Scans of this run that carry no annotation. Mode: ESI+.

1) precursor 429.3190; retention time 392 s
	95.088 -- 1
	261.133 -- 2
	311.294 -- 18
	312.300 -- 2
	324.326 -- 4
	325.322 -- 2
	429.317 -- 100

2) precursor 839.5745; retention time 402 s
	184.075 -- 7
	265.172 -- 5
	308.186 -- 6
	337.090 -- 5
	622.016 -- 7
	718.413 -- 5
	839.576 -- 100

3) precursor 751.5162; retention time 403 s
	131.073 -- 2
	146.985 -- 1
	177.111 -- 2
	184.072 -- 2
	282.142 -- 1
	353.880 -- 1
	357.111 -- 1
	383.171 -- 1
	540.001 -- 1
	622.033 -- 1
	691.355 -- 1
	729.933 -- 1
	751.518 -- 100

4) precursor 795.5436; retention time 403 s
	177.109 -- 3
	184.071 -- 9
	203.129 -- 2
	540.031 -- 4
	602.030 -- 3
	705.603 -- 2
	713.932 -- 2
	729.935 -- 5
	731.924 -- 3
	738.376 -- 3
	795.544 -- 100

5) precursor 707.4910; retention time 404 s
	177.114 -- 1
	184.074 -- 2
	235.129 -- 1
	707.490 -- 100

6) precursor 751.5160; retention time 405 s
	404.187 -- 3
	602.027 -- 4
	622.043 -- 3
	691.437 -- 3
	751.516 -- 100

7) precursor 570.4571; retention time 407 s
	133.086 -- 100
	134.091 -- 5
	177.112 -- 54
	179.114 -- 5
	184.074 -- 4
	221.144 -- 13
	239.157 -- 4
	283.173 -- 13
	327.204 -- 14
	371.225 -- 69
	372.231 -- 8
	509.283 -- 6
	531.264 -- 15
	532.278 -- 6

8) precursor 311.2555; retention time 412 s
	171.019 -- 4
	195.025 -- 4
	282.997 -- 4
	309.328 -- 12
	311.256 -- 100

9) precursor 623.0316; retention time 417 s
	269.938 -- 4
	289.943 -- 7
	331.953 -- 10
	333.950 -- 4
	351.959 -- 7
	373.964 -- 5
	393.970 -- 19
	413.978 -- 15
	415.973 -- 15
	455.986 -- 16
	457.981 -- 4
	475.994 -- 25
	477.990 -- 35
	478.986 -- 4
	540.006 -- 100
	541.010 -- 12
	558.017 -- 34
	623.033 -- 96

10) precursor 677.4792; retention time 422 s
	167.038 -- 1
	207.120 -- 1
	375.997 -- 1
	386.999 -- 1
	423.154 -- 1
	677.481 -- 100

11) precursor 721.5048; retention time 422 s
	133.088 -- 3
	135.971 -- 1
	171.080 -- 2
	184.075 -- 4
	210.112 -- 1
	251.182 -- 2
	721.507 -- 100

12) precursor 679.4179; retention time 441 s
	151.068 -- 1
	184.075 -- 1
	323.187 -- 2
	389.222 -- 1
	401.222 -- 2
	405.331 -- 1
	679.420 -- 100

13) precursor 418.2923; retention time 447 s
	181.029 -- 4
	306.169 -- 24
	307.168 -- 8
	319.195 -- 5
	321.145 -- 4
	343.132 -- 4
	418.291 -- 100

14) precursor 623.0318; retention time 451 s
	269.938 -- 4
	287.948 -- 5
	289.943 -- 7
	290.929 -- 5
	329.959 -- 5
	331.954 -- 12
	333.951 -- 5
	351.958 -- 8
	352.947 -- 4
	393.971 -- 21
	413.976 -- 13
	415.973 -- 15
	455.988 -- 18
	457.983 -- 6
	475.993 -- 23
	477.988 -- 39
	478.992 -- 4
	540.006 -- 100
	541.008 -- 12
	558.016 -- 31
	623.031 -- 99

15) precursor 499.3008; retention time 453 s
	178.102 -- 3
	207.117 -- 3
	228.951 -- 3
	335.219 -- 11
	336.228 -- 7
	409.274 -- 3
	496.328 -- 3
	499.305 -- 100

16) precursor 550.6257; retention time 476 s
	95.086 -- 7
	121.067 -- 8
	139.074 -- 13
	167.070 -- 31
	168.075 -- 6
	183.064 -- 34
	185.081 -- 95
	186.083 -- 14
	201.076 -- 6
	203.091 -- 8
	221.146 -- 6
	265.068 -- 6
	267.088 -- 8
	280.165 -- 6
	310.304 -- 6
	312.022 -- 7
	333.210 -- 6
	376.192 -- 7
	377.192 -- 17
	379.210 -- 18
	437.215 -- 17
	439.227 -- 19
	440.233 -- 9
	489.327 -- 8
	491.335 -- 50
	492.333 -- 6
	493.326 -- 6
	550.629 -- 100

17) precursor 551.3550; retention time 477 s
	121.063 -- 5
	123.004 -- 5
	139.074 -- 19
	166.099 -- 4
	167.070 -- 36
	179.115 -- 5
	185.080 -- 56
	186.084 -- 6
	197.133 -- 5
	221.046 -- 8
	225.124 -- 7
	227.091 -- 6
	235.149 -- 5
	239.055 -- 7
	265.073 -- 4
	298.336 -- 4
	320.189 -- 5
	325.084 -- 4
	377.190 -- 7
	379.201 -- 18
	437.221 -- 10
	439.233 -- 23
	440.234 -- 7
	478.336 -- 5
	491.340 -- 13
	493.312 -- 5
	549.340 -- 14
	551.357 -- 100

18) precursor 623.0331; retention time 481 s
	269.935 -- 4
	287.948 -- 6
	289.944 -- 7
	291.938 -- 5
	329.958 -- 5
	331.954 -- 13
	351.961 -- 8
	353.954 -- 6
	373.963 -- 4
	393.973 -- 21
	395.966 -- 5
	413.976 -- 16
	415.973 -- 13
	455.986 -- 18
	457.982 -- 7
	475.993 -- 22
	477.989 -- 39
	478.989 -- 4
	540.006 -- 94
	541.008 -- 14
	558.017 -- 32
	559.021 -- 4
	623.031 -- 100

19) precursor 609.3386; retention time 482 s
	227.018 -- 2
	266.137 -- 2
	310.309 -- 2
	374.304 -- 2
	607.342 -- 3
	609.338 -- 100

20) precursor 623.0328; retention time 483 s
	289.943 -- 5
	309.950 -- 4
	329.957 -- 4
	331.954 -- 10
	333.949 -- 4
	351.961 -- 7
	353.955 -- 4
	393.970 -- 20
	395.967 -- 5
	413.978 -- 15
	415.974 -- 11
	455.986 -- 17
	457.982 -- 6
	475.994 -- 23
	477.988 -- 40
	478.988 -- 4
	540.005 -- 100
	541.008 -- 10
	558.017 -- 34
	623.031 -- 95

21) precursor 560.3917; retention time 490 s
	147.118 -- 3
	163.119 -- 3
	173.078 -- 4
	181.128 -- 3
	190.126 -- 15
	208.138 -- 5
	216.101 -- 4
	218.119 -- 5
	234.111 -- 5
	236.129 -- 22
	237.134 -- 3
	252.123 -- 6
	254.139 -- 25
	255.139 -- 3
	276.120 -- 4
	303.156 -- 3
	305.170 -- 3
	344.256 -- 3
	388.242 -- 15
	389.249 -- 8
	448.266 -- 16
	449.273 -- 6
	499.359 -- 3
	500.372 -- 33
	501.374 -- 13
	557.434 -- 3
	558.392 -- 4
	560.389 -- 100

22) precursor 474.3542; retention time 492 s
	207.109 -- 2
	248.090 -- 3
	249.094 -- 2
	250.106 -- 12
	362.231 -- 34
	363.237 -- 10
	415.269 -- 2
	471.371 -- 3
	474.355 -- 100

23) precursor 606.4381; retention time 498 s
	121.098 -- 5
	149.100 -- 8
	173.136 -- 8
	189.128 -- 21
	190.128 -- 8
	203.102 -- 4
	216.136 -- 10
	217.123 -- 61
	218.125 -- 5
	219.126 -- 6
	234.145 -- 5
	235.131 -- 23
	236.137 -- 12
	245.116 -- 8
	258.148 -- 41
	263.170 -- 7
	276.159 -- 100
	277.161 -- 14
	318.171 -- 7
	322.162 -- 29
	336.182 -- 45
	337.180 -- 10
	364.179 -- 8
	382.186 -- 13
	434.290 -- 28
	435.284 -- 5
	494.307 -- 12
	606.436 -- 22

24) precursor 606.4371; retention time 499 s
	100.114 -- 7
	177.128 -- 23
	190.120 -- 15
	207.106 -- 11
	207.137 -- 9
	217.122 -- 41
	219.132 -- 8
	234.152 -- 16
	235.133 -- 49
	236.128 -- 7
	258.149 -- 60
	259.152 -- 23
	263.169 -- 12
	264.129 -- 7
	276.161 -- 100
	277.162 -- 29
	294.164 -- 10
	322.164 -- 76
	323.167 -- 12
	336.177 -- 60
	337.180 -- 7
	364.181 -- 15
	382.195 -- 8
	434.289 -- 77
	435.292 -- 18
	448.306 -- 7
	494.318 -- 7
	606.435 -- 20

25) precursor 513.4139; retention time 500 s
	256.267 -- 19
	283.264 -- 7
	284.269 -- 3
	511.303 -- 2
	513.411 -- 100

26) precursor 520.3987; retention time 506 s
	149.096 -- 10
	163.110 -- 6
	190.123 -- 13
	191.106 -- 26
	209.119 -- 7
	232.135 -- 17
	233.135 -- 5
	237.113 -- 4
	250.145 -- 100
	251.146 -- 26
	252.148 -- 6
	278.139 -- 32
	296.147 -- 25
	297.154 -- 4
	408.270 -- 11
	520.399 -- 33

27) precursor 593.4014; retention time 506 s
	121.065 -- 4
	139.071 -- 3
	149.063 -- 7
	150.064 -- 3
	167.066 -- 4
	185.085 -- 5
	193.054 -- 6
	195.063 -- 12
	210.078 -- 4
	211.059 -- 5
	213.075 -- 47
	214.080 -- 5
	229.067 -- 5
	286.131 -- 5
	305.136 -- 3
	310.313 -- 19
	311.313 -- 6
	312.324 -- 4
	421.259 -- 6
	479.266 -- 14
	480.263 -- 5
	481.272 -- 20
	482.278 -- 6
	531.367 -- 7
	533.383 -- 17
	534.385 -- 6
	591.392 -- 37
	593.402 -- 100

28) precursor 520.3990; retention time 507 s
	149.098 -- 8
	190.120 -- 5
	191.107 -- 29
	208.138 -- 5
	209.119 -- 8
	232.135 -- 10
	237.112 -- 4
	250.144 -- 100
	251.146 -- 12
	278.137 -- 19
	279.146 -- 5
	296.146 -- 12
	408.271 -- 10
	520.397 -- 19

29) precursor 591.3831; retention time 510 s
	127.036 -- 7
	133.082 -- 7
	165.061 -- 11
	173.087 -- 6
	177.091 -- 8
	193.049 -- 10
	194.129 -- 7
	202.119 -- 9
	211.060 -- 100
	309.324 -- 8
	310.311 -- 28
	335.218 -- 11
	367.132 -- 9
	368.139 -- 8
	377.256 -- 6
	419.240 -- 17
	475.293 -- 13
	479.266 -- 39
	531.369 -- 37
	532.366 -- 7
	589.435 -- 7
	591.390 -- 83

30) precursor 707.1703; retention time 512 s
	123.078 -- 5
	167.053 -- 6
	184.072 -- 21
	223.064 -- 12
	225.057 -- 7
	227.037 -- 5
	268.998 -- 5
	285.008 -- 5
	286.003 -- 4
	287.004 -- 5
	299.062 -- 11
	300.064 -- 5
	301.063 -- 15
	302.059 -- 4
	303.056 -- 4
	305.018 -- 4
	355.070 -- 13
	356.073 -- 18
	357.076 -- 18
	358.067 -- 4
	359.070 -- 7
	360.030 -- 6
	361.027 -- 15
	362.028 -- 4
	373.088 -- 5
	375.067 -- 4
	705.482 -- 6
	707.166 -- 100

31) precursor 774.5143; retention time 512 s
	117.092 -- 6
	175.132 -- 6
	184.074 -- 58
	185.078 -- 4
	260.161 -- 6
	270.156 -- 5
	288.159 -- 12
	295.124 -- 4
	306.168 -- 10
	307.151 -- 5
	316.149 -- 5
	332.157 -- 6
	334.164 -- 18
	350.160 -- 6
	352.173 -- 9
	371.231 -- 5
	441.299 -- 5
	505.338 -- 6
	602.364 -- 7
	654.467 -- 9
	679.454 -- 5
	712.481 -- 4
	714.485 -- 24
	715.489 -- 9
	715.532 -- 5
	716.489 -- 6
	772.505 -- 8
	774.510 -- 100

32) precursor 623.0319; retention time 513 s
	289.944 -- 6
	329.960 -- 5
	331.952 -- 11
	351.960 -- 8
	353.956 -- 4
	393.971 -- 20
	395.967 -- 4
	413.975 -- 12
	415.972 -- 12
	455.988 -- 19
	457.981 -- 7
	475.993 -- 20
	477.989 -- 36
	540.006 -- 99
	541.010 -- 11
	558.015 -- 33
	559.021 -- 4
	623.032 -- 100

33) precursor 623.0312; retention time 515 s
	289.941 -- 5
	331.954 -- 7
	351.958 -- 8
	353.956 -- 5
	393.971 -- 17
	413.978 -- 11
	415.972 -- 13
	455.988 -- 18
	457.984 -- 6
	475.993 -- 16
	477.990 -- 36
	478.988 -- 4
	540.006 -- 95
	541.011 -- 10
	558.016 -- 30
	623.032 -- 100

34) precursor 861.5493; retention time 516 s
	149.060 -- 7
	163.112 -- 7
	219.173 -- 7
	267.123 -- 5
	415.175 -- 100
	416.179 -- 23
	471.238 -- 78
	472.241 -- 20
	473.244 -- 5
	527.299 -- 82
	528.303 -- 25
	563.225 -- 20
	564.231 -- 5
	581.239 -- 12
	583.364 -- 5
	619.290 -- 13
	620.295 -- 6
	637.302 -- 6
	675.352 -- 10
	676.357 -- 6
	731.415 -- 12
	732.419 -- 5

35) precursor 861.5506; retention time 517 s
	149.061 -- 6
	163.112 -- 10
	205.124 -- 5
	219.178 -- 10
	415.175 -- 100
	416.180 -- 29
	471.238 -- 66
	472.239 -- 30
	527.300 -- 70
	528.302 -- 25
	563.227 -- 15
	564.233 -- 9
	581.240 -- 21
	583.359 -- 4
	619.292 -- 11
	637.301 -- 4
	675.349 -- 8
	676.358 -- 5
	731.422 -- 12

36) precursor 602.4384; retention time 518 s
	124.090 -- 8
	125.082 -- 8
	163.074 -- 5
	177.134 -- 5
	219.135 -- 6
	223.133 -- 4
	262.966 -- 5
	263.176 -- 5
	306.152 -- 5
	320.194 -- 7
	362.191 -- 5
	376.169 -- 4
	378.190 -- 15
	400.319 -- 5
	488.297 -- 16
	489.297 -- 7
	490.313 -- 20
	491.316 -- 4
	530.396 -- 4
	599.457 -- 5
	600.429 -- 28
	602.439 -- 100

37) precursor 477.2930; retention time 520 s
	153.065 -- 5
	161.135 -- 5
	177.011 -- 5
	253.041 -- 100
	254.049 -- 10
	271.054 -- 10
	294.084 -- 5
	307.107 -- 5
	309.104 -- 41
	323.150 -- 5
	327.115 -- 10
	365.164 -- 15
	365.803 -- 5
	366.185 -- 8
	461.428 -- 5

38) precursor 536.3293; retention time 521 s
	110.106 -- 7
	133.087 -- 5
	253.043 -- 30
	254.044 -- 6
	281.296 -- 15
	282.278 -- 100
	283.036 -- 5
	283.283 -- 26
	299.064 -- 5
	299.301 -- 6
	309.110 -- 26
	327.115 -- 7
	355.060 -- 5
	365.170 -- 24
	381.801 -- 6
	383.169 -- 11
	421.228 -- 7
	533.398 -- 5

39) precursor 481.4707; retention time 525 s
	118.043 -- 5
	184.890 -- 5
	198.186 -- 9
	199.193 -- 5
	225.232 -- 19
	226.215 -- 100
	227.223 -- 19
	243.251 -- 7
	250.181 -- 5
	253.043 -- 5
	282.279 -- 98
	283.279 -- 17
	310.304 -- 17
	366.371 -- 5
	436.450 -- 6
	479.258 -- 5

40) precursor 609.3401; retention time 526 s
	136.091 -- 4
	325.344 -- 3
	341.012 -- 3
	355.075 -- 3
	607.328 -- 3
	609.340 -- 100

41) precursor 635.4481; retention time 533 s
	147.055 -- 4
	177.058 -- 4
	264.271 -- 4
	283.267 -- 4
	387.282 -- 4
	394.214 -- 4
	409.193 -- 5
	521.307 -- 17
	522.314 -- 7
	523.325 -- 32
	524.333 -- 6
	633.436 -- 37
	635.451 -- 100

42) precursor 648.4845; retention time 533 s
	188.109 -- 13
	190.122 -- 66
	226.127 -- 8
	227.112 -- 11
	245.118 -- 33
	246.121 -- 12
	258.148 -- 11
	263.126 -- 11
	264.266 -- 8
	276.154 -- 11
	286.145 -- 100
	287.156 -- 14
	304.156 -- 42
	305.157 -- 7
	322.164 -- 39
	323.167 -- 11
	332.150 -- 10
	332.220 -- 17
	360.216 -- 7
	378.229 -- 60
	379.228 -- 19
	406.225 -- 27
	434.305 -- 9
	435.298 -- 11
	462.288 -- 14
	490.350 -- 19
	491.360 -- 9
	648.483 -- 18

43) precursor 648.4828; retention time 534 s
	190.125 -- 59
	191.128 -- 23
	217.122 -- 11
	227.104 -- 12
	240.135 -- 10
	244.132 -- 10
	245.117 -- 26
	258.153 -- 10
	268.124 -- 10
	276.158 -- 13
	280.078 -- 9
	286.145 -- 100
	287.145 -- 14
	304.155 -- 56
	305.161 -- 12
	322.162 -- 29
	323.167 -- 15
	332.151 -- 16
	332.219 -- 11
	342.201 -- 10
	350.154 -- 10
	361.216 -- 10
	378.224 -- 36
	379.227 -- 13
	406.226 -- 31
	434.290 -- 19
	490.351 -- 18
	648.475 -- 27

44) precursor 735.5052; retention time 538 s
	125.002 -- 7
	149.137 -- 6
	163.109 -- 9
	184.072 -- 100
	185.077 -- 13
	186.081 -- 7
	193.087 -- 8
	194.999 -- 5
	195.098 -- 5
	211.093 -- 9
	221.077 -- 10
	222.088 -- 7
	239.092 -- 31
	255.088 -- 6
	257.105 -- 38
	283.112 -- 5
	285.193 -- 6
	293.145 -- 5
	293.173 -- 6
	320.151 -- 6
	360.012 -- 5
	449.213 -- 7
	675.476 -- 6
	732.522 -- 5
	733.478 -- 13
	735.500 -- 39

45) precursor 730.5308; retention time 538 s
	107.046 -- 5
	109.104 -- 8
	149.059 -- 8
	163.112 -- 44
	164.119 -- 6
	182.089 -- 4
	184.073 -- 100
	186.070 -- 4
	193.086 -- 8
	205.123 -- 14
	231.099 -- 6
	237.084 -- 5
	239.096 -- 7
	255.085 -- 18
	255.156 -- 5
	257.092 -- 10
	279.094 -- 5
	341.215 -- 7
	563.226 -- 5
	616.390 -- 6
	618.395 -- 13
	674.437 -- 5
	728.503 -- 20
	730.522 -- 64

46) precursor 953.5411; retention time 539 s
	107.050 -- 4
	149.061 -- 12
	163.111 -- 20
	205.122 -- 17
	415.180 -- 17
	416.170 -- 8
	471.235 -- 11
	527.307 -- 6
	563.227 -- 100
	564.231 -- 42
	565.238 -- 9
	569.308 -- 6
	619.289 -- 66
	620.291 -- 23
	621.323 -- 5
	675.352 -- 47
	676.358 -- 22
	677.364 -- 10
	678.364 -- 5
	711.273 -- 5
	729.290 -- 8
	731.414 -- 33
	732.411 -- 16
	733.413 -- 6

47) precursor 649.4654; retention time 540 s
	121.068 -- 2
	124.975 -- 2
	167.073 -- 5
	171.062 -- 2
	185.077 -- 3
	195.064 -- 5
	211.062 -- 3
	213.076 -- 27
	214.084 -- 5
	231.088 -- 6
	239.087 -- 1
	266.134 -- 2
	294.129 -- 5
	335.218 -- 2
	365.192 -- 6
	387.174 -- 3
	423.197 -- 2
	425.217 -- 3
	477.323 -- 7
	478.321 -- 2
	535.320 -- 6
	536.320 -- 2
	537.339 -- 14
	538.340 -- 10
	589.445 -- 12
	590.456 -- 2
	647.448 -- 21
	649.465 -- 100

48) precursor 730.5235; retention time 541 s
	184.073 -- 100
	185.073 -- 5
	227.125 -- 7
	238.070 -- 10
	239.095 -- 7
	258.107 -- 4
	279.165 -- 6
	294.134 -- 18
	312.149 -- 9
	313.146 -- 6
	368.207 -- 6
	391.283 -- 23
	392.285 -- 8
	417.299 -- 7
	477.326 -- 7
	728.497 -- 7
	730.523 -- 37

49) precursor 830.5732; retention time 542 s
	146.982 -- 4
	184.068 -- 10
	260.157 -- 6
	288.156 -- 5
	295.120 -- 13
	307.146 -- 5
	313.116 -- 4
	316.163 -- 10
	331.182 -- 4
	332.144 -- 8
	332.181 -- 4
	334.163 -- 18
	335.162 -- 8
	350.154 -- 6
	352.174 -- 13
	478.943 -- 4
	546.297 -- 4
	658.421 -- 7
	710.527 -- 5
	718.440 -- 7
	718.491 -- 4
	719.457 -- 6
	768.544 -- 4
	770.552 -- 18
	771.561 -- 12
	828.558 -- 18
	829.044 -- 5
	830.573 -- 100

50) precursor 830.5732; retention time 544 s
	146.983 -- 3
	184.074 -- 12
	217.118 -- 3
	242.151 -- 6
	244.171 -- 2
	288.159 -- 10
	289.152 -- 3
	298.142 -- 2
	306.171 -- 7
	314.210 -- 3
	316.149 -- 6
	332.145 -- 3
	334.165 -- 19
	335.157 -- 4
	352.171 -- 7
	353.176 -- 4
	387.238 -- 3
	388.144 -- 3
	546.323 -- 3
	649.504 -- 3
	658.436 -- 9
	659.428 -- 6
	718.458 -- 6
	770.549 -- 20
	771.565 -- 6
	772.554 -- 4
	828.567 -- 8
	830.577 -- 100

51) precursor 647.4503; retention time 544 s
	119.050 -- 5
	150.068 -- 6
	177.129 -- 17
	183.060 -- 7
	193.048 -- 17
	207.109 -- 10
	211.059 -- 50
	212.062 -- 7
	213.074 -- 9
	294.130 -- 15
	319.163 -- 5
	363.182 -- 23
	391.286 -- 26
	392.283 -- 15
	423.206 -- 6
	474.288 -- 21
	475.300 -- 21
	476.310 -- 11
	481.211 -- 14
	535.323 -- 38
	536.322 -- 8
	537.280 -- 14
	537.328 -- 8
	538.347 -- 6
	587.432 -- 29
	589.423 -- 8
	644.488 -- 13
	647.450 -- 100

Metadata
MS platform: maXis
Run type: blank
Method: positive ESI, C18, maXis qTOF
Title: BileAcid - AnimalExtracts 88 positive
Repository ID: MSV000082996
